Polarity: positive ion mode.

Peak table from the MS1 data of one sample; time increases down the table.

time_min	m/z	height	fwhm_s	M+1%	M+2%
2.00	130.964	2.9e1	4	-	-
2.01	780.293	5.4e1	5	42	-
2.02	116.068	5.5e1	5	-	-
2.04	258.139	5.3e1	5	-	-
2.04	474.209	2.8e1	3	-	-
2.04	288.198	2.8e1	5	-	-
2.05	284.094	6.1e1	4	-	-
2.05	348.066	2.2e1	5	-	-
2.11	307.076	2.2e1	4	-	-
2.12	184.058	3.4e1	4	-	-
2.12	171.028	3.1e1	5	-	-
2.13	128.949	3.1e1	16	-	-
2.15	130.960	3.1e1	7	-	-
2.16	203.131	4.9e1	3	-	-
2.16	375.165	1.8e1	5	-	-
2.16	478.093	4.7e1	4	-	-
2.16	123.044	2.7e1	3	-	-
2.18	186.955	1.9e1	6	-	-
2.18	145.046	1.8e1	5	-	-
2.20	128.947	3.5e1	8	-	-
2.21	141.955	4.3e1	8	-	-
2.21	568.126	3.2e1	4	-	-
2.21	241.148	2.8e1	2	-	-
2.22	186.959	1.9e1	3	-	-
2.22	150.050	2.5e1	3	-	-
2.22	189.119	1.9e1	2	-	-
2.25	113.962	4.1e1	11	-	-
2.27	489.228	5.5e1	3	-	-
2.27	335.124	5.4e1	2	-	-
2.27	296.114	4.6e1	3	-	-
2.29	538.107	4.4e1	5	-	-
2.29	347.188	2.1e1	5	-	-
2.30	141.048	2.1e1	3	-	-
2.31	206.043	2.4e1	4	-	-
2.32	189.117	8.1e1	2	-	-
2.33	286.135	6.6e1	3	-	-
2.33	283.122	8.1e1	3	-	-
2.35	179.046	4.5e1	3	-	-
2.36	374.098	6.0e1	2	-	-
2.36	128.950	4.0e1	6	-	-
